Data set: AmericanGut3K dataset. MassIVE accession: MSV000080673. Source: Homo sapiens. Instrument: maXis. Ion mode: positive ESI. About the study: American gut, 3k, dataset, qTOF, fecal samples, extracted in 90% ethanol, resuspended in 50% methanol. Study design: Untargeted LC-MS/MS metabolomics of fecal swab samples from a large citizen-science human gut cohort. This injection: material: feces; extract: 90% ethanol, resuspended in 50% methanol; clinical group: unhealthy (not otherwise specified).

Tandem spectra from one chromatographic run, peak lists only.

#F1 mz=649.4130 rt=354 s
up to 15%: 81.0683, 87.0415, 89.0577, 95.0480, 97.0955, 105.0704, 109.0860, 118.0685, 144.0773, 161.1281, 177.1277, 213.1807, 228.1609, 234.1259, 241.2006, 304.1976, 309.1984, 320.8608, 322.2286, 322.2661, 336.1571, 496.2885, 524.2687, 525.2913, 553.3097, 590.3980, 600.3784, 607.3964, 617.3919, 617.7748, 645.4097, 646.4901, 647.4203, 647.7497 | over 15%: 646.4203, 649.4157

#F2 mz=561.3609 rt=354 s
up to 15%: 89.0583, 113.1331, 119.0840, 124.0850, 135.1147, 144.0747, 175.1469, 215.1894, 216.1934, 221.1219, 232.1292, 263.1992, 278.2252, 309.1938, 324.7006, 325.1254, 328.8707, 334.1979, 341.1422, 361.3159, 365.2578, 371.2346, 375.1893, 383.2224, 415.3320, 499.9619, 502.8238, 512.8342, 515.2318, 531.2930, 558.3373, 558.4249, 558.8164, 559.3394, 559.3815 | over 15%: 561.3600

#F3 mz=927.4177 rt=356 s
up to 15%: 87.8881, 157.0989, 159.1139, 162.1356, 173.1263, 186.9398, 187.0843, 188.1023, 210.1376, 221.1295, 253.0240, 285.1819, 297.1927, 495.3344, 570.3418, 588.2817, 685.3621, 745.3754, 808.3601, 847.6168, 923.4947, 924.3411, 924.5585, 925.5652 | over 15%: 222.1111, 627.3289, 687.3355, 747.3616, 805.3999, 807.3774, 826.5588, 865.4097, 867.3867, 923.5541, 924.4301, 925.4465

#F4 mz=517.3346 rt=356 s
up to 15%: 102.0680, 121.0630, 123.1167, 144.0783, 161.1300, 201.1635, 203.1757, 227.1895, 243.1559, 249.2133, 278.2218, 298.6728, 313.1802, 314.2313, 323.2217, 335.2169, 367.2566, 383.2307, 395.2198, 419.2697, 431.1525, 441.2892, 443.2786, 449.1735, 450.1635, 451.1714, 459.2727, 468.3034, 468.8181, 469.2945, 472.1807, 479.1789, 514.3352, 515.3082, 515.3437 | over 15%: 517.3365

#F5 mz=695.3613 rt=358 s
up to 15%: 133.0831, 177.1106, 186.1351, 200.1434, 239.1809, 255.2145, 279.1702, 315.2232, 358.2356, 395.2596, 485.3365, 515.3011, 516.5188, 552.5352, 553.5493, 575.3194, 576.3776, 631.8822, 638.3088, 649.3051, 653.0345, 692.3770, 693.4224 | over 15%: 135.1151, 457.2572, 517.2761, 577.3002, 578.2952, 635.3419, 637.3375, 691.4573, 692.4579, 693.3548, 693.4472, 693.4748, 695.3541

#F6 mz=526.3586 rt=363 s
up to 15%: 85.0996, 88.0399, 89.0588, 106.0531, 109.1024, 119.0842, 131.0820, 133.0844, 133.1001, 147.1154, 155.0089, 155.0913, 163.1079, 173.0816, 177.1105, 200.1717, 204.1807, 205.1066, 227.1990, 341.3063, 342.3155, 345.1952, 354.2230, 382.6644, 385.1812, 405.2225, 464.2680, 466.2528, 482.3453, 508.3054, 523.2869, 524.2938 | over 15%: 199.1689, 203.1773, 465.2477, 526.3568

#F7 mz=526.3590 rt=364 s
up to 15%: 89.0589, 95.0819, 102.0669, 105.0714, 107.0580, 133.0884, 144.0757, 147.1155, 157.0978, 159.1156, 161.0810, 161.1346, 162.1387, 166.0824, 173.0183, 177.1090, 200.1737, 204.1813, 210.1188, 221.1336, 341.3044, 345.2074, 347.2459, 405.2216, 421.2662, 463.2709, 464.2686, 465.2482, 466.2542, 481.3448, 485.3137, 523.2928, 524.3080 | over 15%: 199.1696, 203.1788, 526.3571

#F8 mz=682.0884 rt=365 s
up to 15%: 85.1005, 117.0920, 119.0828, 127.1466, 131.0682, 134.0907, 144.0742, 287.1458, 287.1637, 408.2062, 539.2714, 678.7839, 678.9636, 679.1189 | over 15%: 87.0415, 89.0583, 121.0634, 124.0820, 133.0841, 155.0992, 165.0902, 166.0914, 177.1111, 188.0998, 221.1389, 232.1318, 247.2022, 248.2081, 291.2269, 335.2622, 407.2076, 451.2285, 674.7509, 679.4404, 680.0975, 680.4320

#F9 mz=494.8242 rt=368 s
up to 15%: 87.0442, 89.0591, 95.0836, 121.0657, 131.0696, 133.0853, 144.0770, 165.0905, 166.0880, 177.1119, 178.1167, 183.1730, 184.1763, 188.1025, 199.1249, 219.1207, 221.1379, 229.2019, 247.2072, 254.1444, 265.1603, 276.1537, 323.2137, 345.2302, 377.2131, 486.3116, 486.8107, 493.2859, 493.3195, 494.8288 | over 15%: 227.2001, 228.2027

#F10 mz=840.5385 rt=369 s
up to 15%: 89.0595, 227.2001, 228.2041, 229.2067, 639.3559, 836.5853, 837.5046, 837.5796, 838.0089, 838.5085 | over 15%: 840.5391

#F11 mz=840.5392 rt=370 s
up to 15%: 133.0856, 227.2003, 228.2045, 639.3582, 836.5857, 837.5009, 838.0021, 838.5065 | over 15%: 840.5395

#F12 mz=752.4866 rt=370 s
up to 15%: 133.0859, 227.2007, 228.2017, 551.3051, 749.4514, 749.9556 | over 15%: 752.4866

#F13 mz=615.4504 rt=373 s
up to 15%: 89.0590, 133.0847, 177.1111, 221.1373, 229.2068, 265.1642, 271.2258, 359.2784, 553.3945, 598.4240, 599.4270 | over 15%: 227.2001, 228.2034, 597.4211, 615.4505

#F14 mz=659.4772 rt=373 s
up to 15%: 89.0590, 133.0853, 177.1115, 229.2066, 463.2518, 597.4225, 641.4481, 642.4507, 659.4784 | over 15%: 227.2002, 228.2037

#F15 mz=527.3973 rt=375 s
up to 15%: 89.0588, 133.0850, 177.1119, 229.2054, 510.3718, 527.3970 | over 15%: 227.2000, 228.2032, 509.3674

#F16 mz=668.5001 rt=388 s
up to 15%: 87.0420, 118.0765, 124.1197, 131.0891, 133.0821, 135.1171, 148.1206, 151.0248, 175.1559, 177.1117, 198.0190, 221.1446, 222.1415, 241.2183, 291.2336, 411.2214, 441.3315, 485.3466, 545.3600, 547.3233, 559.9892, 607.3403, 608.3494, 633.8264, 646.3690, 651.4104, 651.4698, 657.4198, 657.9247, 665.3855, 666.4354 | over 15%: 309.2783, 325.2720, 326.2778, 665.9174, 668.4953

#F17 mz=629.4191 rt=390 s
up to 15%: 85.1003, 105.0594, 109.1009, 115.0736, 121.1031, 134.0878, 145.1145, 149.0932, 165.0927, 166.0867, 168.1130, 177.1091, 195.1231, 227.1944, 232.1358, 241.2148, 243.1520, 247.2061, 249.1728, 291.2345, 306.1640, 309.2767, 317.2576, 334.1967, 351.1989, 391.2913, 481.4086, 509.3157, 626.4259, 626.4808, 626.9134, 626.9521, 627.4179, 627.4639, 627.8508 | over 15%: 629.4240

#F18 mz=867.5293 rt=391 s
up to 15%: 97.0999, 131.0694, 133.0854, 159.1161, 173.0787, 177.1038, 185.1295, 199.1466, 211.1234, 228.2039, 233.1628, 283.2647, 291.2169, 302.0201, 325.2748, 435.1612, 449.3102, 561.2495, 566.7396, 567.3306, 624.2709, 663.3594, 723.4014, 809.3444, 833.7036, 843.5566, 863.5304, 863.5750, 864.1658, 864.5673, 864.9962, 865.4540, 865.5286, 865.5688 | over 15%: 227.2007, 867.5317

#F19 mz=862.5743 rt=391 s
up to 15%: 87.0430, 89.0587, 103.9963, 117.0600, 133.0707, 133.0864, 161.0844, 166.0988, 177.1091, 183.1731, 184.1795, 205.1043, 221.1414, 247.2091, 254.2269, 361.2949, 382.2746, 392.7484, 409.0764, 447.3343, 453.2745, 499.3035, 501.7752, 569.2628, 579.3105, 677.5098, 693.3972, 717.3877, 747.3922, 765.5208, 859.5329, 860.5004, 860.5967 | over 15%: 227.2001, 228.2045, 862.5778

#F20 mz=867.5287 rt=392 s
up to 15%: 89.0610, 133.0880, 148.1226, 161.1341, 177.1162, 183.1130, 184.0698, 215.1305, 221.1459, 227.1989, 228.2050, 242.3067, 291.2419, 325.2742, 326.2775, 397.1993, 429.3459, 438.2506, 560.4317, 610.3510, 627.3583, 637.2578, 746.4153, 747.3869, 793.4614, 807.4124, 809.4212, 822.5340, 825.4592, 854.8579, 863.5717, 864.0605, 864.4974, 864.5703, 865.5557 | over 15%: 867.5322

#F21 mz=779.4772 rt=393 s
up to 15%: 89.0592, 104.9454, 133.0858, 185.1236, 201.9706, 221.1323, 227.1977, 228.2010, 229.2107, 235.1357, 293.2162, 299.2341, 325.2736, 371.2110, 483.3000, 544.3260, 563.3044, 566.8292, 568.3133, 606.3418, 640.3760, 662.3669, 699.4054, 719.5033, 721.4062, 723.3858, 724.3881, 730.4973, 766.3814, 773.7705, 775.5076, 776.4979, 777.4910, 777.5406, 777.9576 | over 15%: 779.4763

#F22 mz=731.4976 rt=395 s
up to 15%: 89.0590, 117.0538, 133.0857, 177.1128, 183.1756, 205.1078, 225.1886, 228.2028, 253.2110, 263.1133, 271.2206, 283.2579, 303.2390, 342.2704, 350.1954, 359.2861, 657.3804, 689.4406, 714.4739, 723.4410, 728.3767, 728.7546, 729.4056 | over 15%: 227.1999, 731.4957

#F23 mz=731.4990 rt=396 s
up to 15%: 89.0596, 131.0818, 133.0848, 175.1023, 177.1189, 179.1848, 201.1606, 205.1257, 217.1393, 228.2031, 229.2075, 245.1336, 255.2314, 271.2259, 438.2045, 509.4006, 515.3008, 535.2708, 551.3646, 552.5670, 686.4915, 689.4437, 713.4758, 723.0131, 728.3437, 728.3862, 728.5161, 729.4365, 729.5465 | over 15%: 227.1998, 731.4960

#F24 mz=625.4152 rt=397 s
up to 15%: 212.9141, 228.2047, 243.9415, 245.9372, 246.9197, 247.9327, 248.9173, 267.9393, 269.9344, 274.9284, 285.9510, 287.9479, 288.9313, 289.9416, 290.9298, 311.9442, 325.2727, 329.9571, 331.9511, 351.9586, 373.9632, 391.9754, 393.9684, 413.9780, 415.9727, 455.9870, 457.9849, 475.9926, 477.9879, 540.0064, 541.0121, 558.0196 | over 15%: 227.2003, 622.0297, 623.0323

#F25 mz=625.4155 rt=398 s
up to 15%: 186.9627, 204.9720, 212.9167, 227.9281, 228.2016, 243.9406, 244.9261, 245.9360, 246.9211, 247.9325, 265.9484, 267.9409, 269.9372, 274.9312, 287.9483, 288.9307, 289.9435, 290.9268, 291.9364, 311.9512, 325.2788, 331.9554, 349.9621, 351.9589, 393.9705, 413.9765, 415.9753, 455.9861, 475.9945, 477.9882, 540.0063, 541.0081, 558.0152 | over 15%: 227.2004, 622.0291, 623.0309

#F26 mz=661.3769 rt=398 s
up to 15%: 89.0577, 105.0704, 127.1472, 133.0812, 133.0969, 157.0979, 199.1255, 201.1662, 227.2057, 254.1404, 255.2340, 261.2234, 345.2804, 349.1803, 366.2172, 377.2396, 435.1780, 461.2396, 465.3210, 477.6820, 483.1581, 498.2367, 525.3439, 531.3617, 575.3857, 583.3925, 589.3606, 590.3646, 599.2867, 603.3629, 605.3640, 658.4068, 658.4733, 659.3939, 659.4764 | over 15%: 661.3828

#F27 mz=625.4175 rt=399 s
up to 15%: 212.9141, 227.9275, 228.2023, 229.9220, 243.9394, 245.9363, 246.9221, 247.9321, 267.9407, 269.9373, 274.9311, 285.9516, 287.9465, 288.9308, 289.9419, 290.9245, 291.9397, 325.2743, 329.9575, 331.9522, 349.9635, 351.9626, 373.9638, 391.9721, 393.9696, 413.9758, 415.9724, 455.9857, 475.9942, 477.9884, 540.0042, 541.0087, 558.0151 | over 15%: 227.2003, 622.0292, 623.0312

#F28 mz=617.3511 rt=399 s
up to 15%: 89.0591, 185.9471, 212.9160, 225.9276, 227.2011, 243.9413, 245.9364, 246.9191, 247.9322, 255.2323, 265.9455, 267.9420, 269.9357, 285.9515, 287.9466, 288.9267, 289.9423, 290.9280, 309.9540, 311.9455, 329.9580, 331.9552, 349.9659, 351.9596, 373.9671, 413.9761, 415.9758, 455.9887, 475.9959, 477.9811, 545.3280, 614.3877 | over 15%: 393.9731, 540.0062, 558.0126, 617.3513

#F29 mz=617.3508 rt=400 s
up to 15%: 164.9563, 186.9626, 227.2015, 229.9174, 243.9427, 246.9200, 247.9318, 248.9183, 255.2286, 265.9479, 267.9436, 269.9352, 285.9501, 287.9476, 289.9446, 290.9234, 291.9356, 309.9561, 311.9489, 329.9579, 331.9560, 332.9358, 349.9631, 351.9610, 373.9655, 393.9688, 413.9750, 415.9723, 455.9891, 475.9940, 477.9897, 545.3390, 558.0146 | over 15%: 245.9370, 540.0044, 617.3513

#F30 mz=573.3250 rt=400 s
up to 15%: 83.0869, 89.0591, 133.0813, 133.0970, 135.1193, 144.0770, 147.1191, 166.0905, 175.0982, 177.1156, 227.2016, 242.2888, 254.1370, 255.2306, 256.2346, 257.2337, 260.2481, 319.1389, 332.2700, 347.1341, 391.2866, 439.2994, 443.2981, 451.3049, 469.9411, 499.3206, 501.3062, 502.3191, 553.4248, 557.3583, 566.3732, 570.3251, 570.4548, 571.4519, 571.4886 | over 15%: 573.3251

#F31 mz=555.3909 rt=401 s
up to 15%: 89.0585, 133.0835, 177.1106, 229.2064, 255.2309, 256.2393, 509.3703, 513.3344, 537.3657, 544.8567, 552.8653, 553.3499, 555.3916 | over 15%: 227.2003, 228.2031

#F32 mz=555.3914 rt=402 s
up to 15%: 89.0601, 133.0853, 205.1057, 228.2047, 229.2081, 255.2319, 256.2341, 509.3696, 510.3691, 537.3588, 544.3520, 553.3356, 553.3608, 555.3895 | over 15%: 227.2004

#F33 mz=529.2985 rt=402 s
up to 15%: 89.0596, 117.0878, 124.0957, 133.0856, 138.0639, 144.0730, 177.1074, 188.1017, 211.2071, 227.2010, 243.1173, 254.1417, 256.2367, 303.0992, 329.1288, 342.1921, 387.3087, 404.7728, 411.2299, 427.3304, 457.2802, 458.2703, 509.4070, 522.3410, 522.8268, 526.3521, 526.4268, 527.3174 | over 15%: 255.2314, 529.2979

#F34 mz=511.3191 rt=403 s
up to 15%: 89.0600, 133.0857, 177.1090, 221.1355, 228.2031, 254.1428, 256.2319, 283.1765, 293.2020, 315.1389, 465.3373, 493.3383, 500.8197, 501.3265, 508.8383, 509.3027 | over 15%: 227.2003, 255.2309, 511.3183

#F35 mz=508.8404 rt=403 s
up to 15%: 89.0591, 133.0840, 177.1116, 205.1075, 210.1185, 228.2037, 229.2065, 232.1311, 256.2327, 465.3406, 466.3360, 493.3312, 500.3294, 500.8365, 507.2975 | over 15%: 227.1998, 255.2318

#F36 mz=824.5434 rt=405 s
up to 15%: 255.2317, 256.2354, 595.3315, 820.5913 | over 15%: 824.5433

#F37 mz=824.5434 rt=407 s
up to 15%: 255.2342, 256.2338, 595.3325, 820.5920, 821.5927 | over 15%: 824.5447

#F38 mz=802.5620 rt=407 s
up to 15%: 89.0586, 131.0710, 133.0852, 177.1107, 221.1376, 257.2370, 265.1632, 299.2571, 353.2140, 387.3091, 431.3374, 802.5623 | over 15%: 255.2313, 256.2351

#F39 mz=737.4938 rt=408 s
up to 15%: 507.2775, 737.4944 | over 15%: 735.4877

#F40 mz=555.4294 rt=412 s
up to 15%: 89.0592, 133.0849, 177.1110, 257.2375, 331.1735, 537.3997, 538.4030, 555.4301 | over 15%: 255.2316, 256.2350
